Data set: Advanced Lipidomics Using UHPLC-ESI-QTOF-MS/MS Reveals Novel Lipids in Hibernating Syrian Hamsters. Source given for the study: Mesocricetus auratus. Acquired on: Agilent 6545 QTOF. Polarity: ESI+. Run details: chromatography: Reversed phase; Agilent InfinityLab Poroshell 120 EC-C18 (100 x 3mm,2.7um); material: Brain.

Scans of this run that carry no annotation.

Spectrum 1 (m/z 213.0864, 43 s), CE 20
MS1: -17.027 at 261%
{"ions": [[82.0517,100],[83.0622,78],[87.0429,65],[107.0497,61],[122.0621,35],[126.0530,48],[128.0634,51],[137.0711,50],[167.0710,52]]}

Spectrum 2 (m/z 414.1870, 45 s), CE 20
{"ions": [[104.1070,34],[124.9359,5],[136.0491,100],[154.0367,21],[167.0267,21],[184.0724,17],[192.0130,17],[193.0207,7],[206.0512,31],[207.0154,25],[216.9707,45],[222.9815,19],[240.1455,12],[245.9540,62],[251.0050,30],[251.0216,17],[252.1115,22],[252.9086,18],[254.9360,6],[268.0833,37],[293.0085,12],[304.0896,17],[354.0721,21],[414.1892,27]]}

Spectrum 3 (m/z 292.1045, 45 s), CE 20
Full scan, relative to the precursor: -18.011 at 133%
{"ions": [[96.9255,48],[121.0271,86],[123.0431,73],[137.0471,78],[142.1191,68],[160.0303,27],[192.0130,100],[197.0405,72],[230.1355,93]]}

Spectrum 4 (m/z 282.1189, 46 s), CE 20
{"ions": [[57.0673,42],[60.0517,66],[110.9293,100],[162.9363,92],[174.0902,97]]}

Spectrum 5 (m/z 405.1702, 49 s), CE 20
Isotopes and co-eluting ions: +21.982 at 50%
{"ions": [[59.0610,100],[71.0514,19],[82.0420,17],[96.9254,24],[105.0704,23],[119.9556,8],[137.0472,36],[151.1084,23],[153.0546,21],[160.9024,16],[162.1348,26],[177.1258,13],[185.0921,10],[195.0596,20],[203.0632,23],[204.1048,19],[212.8476,22],[231.1030,11],[283.1675,35],[301.2236,16]]}

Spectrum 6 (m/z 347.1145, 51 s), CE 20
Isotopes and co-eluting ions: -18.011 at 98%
{"ions": [[57.0332,42],[59.0592,86],[70.0386,100],[101.0581,67],[107.0861,94],[113.0960,73],[127.0414,34],[143.0861,67],[153.0374,92],[153.0503,100],[193.1321,52],[203.0723,93]]}

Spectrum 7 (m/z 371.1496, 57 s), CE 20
{"ions": [[40.9604,5],[59.0613,100],[81.0689,5],[87.0989,4],[104.0558,4],[121.0631,9],[137.1319,6],[215.9669,4],[216.9693,5],[295.2190,7],[303.1692,8]]}

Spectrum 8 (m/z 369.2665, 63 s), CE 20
{"ions": [[59.0609,100],[60.0629,8],[67.0543,6],[85.0989,5],[93.0676,7],[146.0912,9],[182.1187,5],[249.1844,5],[253.2118,6],[352.1889,5]]}

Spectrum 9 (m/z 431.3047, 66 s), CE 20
{"ions": [[59.0610,11],[69.0336,5],[91.0545,6],[107.0857,7],[111.0444,5],[119.0856,100],[129.0533,4],[133.0651,4],[135.0802,50],[137.0467,6]]}

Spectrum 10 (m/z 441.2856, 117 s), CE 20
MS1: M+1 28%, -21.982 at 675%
{"ions": [[59.0614,100],[107.0891,6],[114.0592,6],[129.0563,10],[154.1050,14],[233.1698,7],[304.9985,6],[399.2933,5],[441.2835,99]]}

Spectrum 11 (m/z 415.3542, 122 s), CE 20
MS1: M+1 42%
{"ions": [[59.0604,100],[129.0523,7],[164.1499,21],[184.0713,11],[217.1138,4],[239.1794,13],[252.9079,17],[261.1444,5],[263.1552,16],[277.1793,9],[297.2775,9],[311.2649,9],[399.2651,5]]}

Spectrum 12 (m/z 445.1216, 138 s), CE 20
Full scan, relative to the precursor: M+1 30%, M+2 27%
{"ions": [[59.0602,94],[73.0464,35],[97.0654,23],[147.0639,100],[200.1028,13],[223.9676,8],[231.2099,10],[266.2471,7],[322.2834,26],[324.9849,24],[326.2771,4],[341.0183,91],[359.8831,9],[369.2814,9]]}

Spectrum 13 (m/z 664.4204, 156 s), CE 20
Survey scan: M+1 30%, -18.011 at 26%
{"ions": [[137.0952,6],[184.0721,100],[247.2348,9],[390.2727,4],[488.3473,4],[498.0665,6],[545.3438,7],[604.7758,4],[607.3893,4],[621.4302,6],[664.4211,19]]}

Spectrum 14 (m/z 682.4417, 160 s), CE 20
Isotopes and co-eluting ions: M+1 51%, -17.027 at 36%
{"ions": [[106.9669,7],[139.0355,9],[183.0735,13],[184.0751,40],[216.0660,9],[224.0251,5],[225.0148,6],[246.1418,6],[256.1739,6],[296.9416,5],[341.3037,36],[421.2729,10],[465.2296,17],[477.3708,5],[497.3380,21],[497.3839,7],[518.3222,12],[519.2080,10],[579.1302,13],[611.2931,6],[622.2435,8],[623.4073,18],[624.3840,100],[624.9966,5],[625.3947,18],[639.3300,11],[665.3691,15]]}

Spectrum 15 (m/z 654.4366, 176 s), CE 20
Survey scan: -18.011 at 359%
{"ions": [[85.0262,15],[133.0997,9],[184.0725,100],[341.3057,12],[354.3008,11],[469.3478,11],[469.3706,9],[525.3743,7],[543.3654,6],[654.4323,48]]}

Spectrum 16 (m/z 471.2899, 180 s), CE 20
{"ions": [[59.0606,100],[133.0875,11],[184.0759,56],[257.1709,14],[286.1338,46],[300.1143,5],[400.3004,12],[425.3019,20]]}

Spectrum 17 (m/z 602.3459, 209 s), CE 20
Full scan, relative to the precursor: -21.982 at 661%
{"ions": [[106.0702,32],[114.1371,6],[164.0075,22],[209.1207,19],[232.1447,4],[285.1258,6],[290.9770,35],[329.2603,7],[332.1992,15],[461.3243,60],[461.3625,5],[462.3278,9],[545.3444,11],[559.2975,26],[560.3091,16],[602.3430,100]]}

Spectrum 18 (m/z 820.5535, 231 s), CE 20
{"ions": [[59.0608,100],[104.1030,37],[158.9975,31],[184.0746,57],[250.1456,30],[477.3028,6],[488.6613,16],[505.3542,9],[536.3622,16],[542.9759,41],[549.3693,26],[601.4891,15],[617.5247,16],[625.4487,23],[634.3912,21],[636.5206,19],[646.3810,42],[656.4240,26],[679.5517,25],[680.5547,19],[730.5287,24],[762.5187,23],[784.5459,7],[802.5177,29],[802.5900,37],[803.5736,33],[803.7160,17]]}

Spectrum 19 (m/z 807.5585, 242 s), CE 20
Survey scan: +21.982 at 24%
{"ions": [[59.0616,6],[115.0772,9],[184.0737,100],[508.2108,4],[563.4593,5],[575.4092,5],[648.1942,5],[650.4440,7],[723.9090,5],[733.4897,7],[765.4214,9],[789.5398,6],[807.5547,74]]}

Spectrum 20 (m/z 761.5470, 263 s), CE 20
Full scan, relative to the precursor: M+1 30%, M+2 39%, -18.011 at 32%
{"ions": [[59.0607,100],[81.0725,7],[184.0728,54],[258.9581,5],[263.1310,4],[305.2111,6],[409.4065,4],[483.2551,8],[489.0544,6],[503.4495,5],[591.6379,8]]}

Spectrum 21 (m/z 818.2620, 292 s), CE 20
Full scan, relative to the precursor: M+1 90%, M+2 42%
{"ions": [[59.0610,100],[60.0634,7],[184.0733,21],[730.5375,8],[784.5858,4]]}

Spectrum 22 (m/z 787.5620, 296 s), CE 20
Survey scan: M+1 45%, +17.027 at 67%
{"ions": [[59.0602,100],[159.0792,7],[184.0715,21],[263.2271,4],[281.0899,8],[289.1696,8],[397.0595,9],[414.2894,10],[447.2601,15],[514.8780,6],[602.5215,8],[611.2131,4],[629.5581,6],[787.5599,60]]}

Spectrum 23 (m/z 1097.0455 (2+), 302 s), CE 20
{"ions": [[274.0929,56],[316.1125,85],[335.1207,78],[548.5472,46],[605.1779,100],[627.1631,22],[648.4866,30],[657.2353,37],[675.3586,42],[702.1525,37],[711.4958,68],[829.7136,52],[845.8015,56],[921.4855,35],[923.2233,59],[952.4741,92],[1088.9951,53],[1089.4425,22],[1138.7767,42],[1152.5934,45],[1162.7354,52],[1569.8589,33],[1590.8497,82]]}

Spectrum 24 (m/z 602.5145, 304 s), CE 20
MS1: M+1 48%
{"ions": [[59.0611,18],[86.1048,14],[149.1356,18],[181.1293,16],[240.1102,10],[265.2552,10],[351.0749,6],[469.0603,7],[517.0961,5],[602.5135,100]]}

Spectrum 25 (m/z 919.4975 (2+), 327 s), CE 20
{"ions": [[126.0554,9],[138.0536,10],[204.0855,58],[214.0707,4],[230.9509,11],[252.2668,7],[265.2723,7],[274.0925,100],[275.0940,18],[281.1752,6],[292.1034,60],[295.0816,5],[301.2098,11],[366.1391,34],[530.5294,8],[548.5339,17],[614.9505,5],[710.6035,5],[711.6064,5],[872.6513,13],[897.9367,4],[1163.7404,20],[1164.7502,5],[1238.7799,4]]}

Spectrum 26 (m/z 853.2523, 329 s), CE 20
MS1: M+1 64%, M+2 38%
{"ions": [[59.0598,29],[190.1096,5],[224.0799,10],[225.0671,8],[225.1570,37],[281.0489,18],[282.0504,8],[283.0479,29],[297.0818,29],[341.0198,24],[355.0658,26],[356.0686,58],[357.0676,36],[358.0720,23],[371.1011,100],[372.1074,21],[373.1002,20],[430.0874,32],[431.0848,10],[438.2649,13],[445.1237,13],[447.1243,6],[448.1217,18],[449.1237,7],[504.0975,10],[519.1379,15],[527.3150,42],[546.4160,7],[579.1260,24],[580.1302,8],[581.4036,8],[622.3234,7],[639.3854,23],[645.4802,10],[729.9824,11],[812.9213,10]]}

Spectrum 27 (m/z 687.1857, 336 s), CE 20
{"ions": [[45.0161,37],[59.0590,57],[224.0619,20],[267.9971,15],[281.0493,21],[355.0719,28],[356.0752,17],[357.0664,22],[371.1006,100],[372.1126,18],[373.0990,28],[401.8990,21],[429.0860,37],[430.0821,22],[501.8597,13],[529.3176,23],[599.1684,14]]}

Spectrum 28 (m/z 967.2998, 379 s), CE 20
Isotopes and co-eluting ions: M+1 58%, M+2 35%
{"ions": [[59.0604,100],[60.0649,5],[697.8517,5],[908.0065,6]]}

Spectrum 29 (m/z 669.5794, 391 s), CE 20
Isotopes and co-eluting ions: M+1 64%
{"ions": [[59.0611,100],[117.0902,13],[455.9413,4],[504.9092,7],[536.9826,4]]}

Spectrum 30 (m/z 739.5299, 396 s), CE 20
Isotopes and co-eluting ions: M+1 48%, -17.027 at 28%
{"ions": [[59.0599,100],[60.0567,6],[205.1435,7],[624.3708,4],[657.3145,6]]}
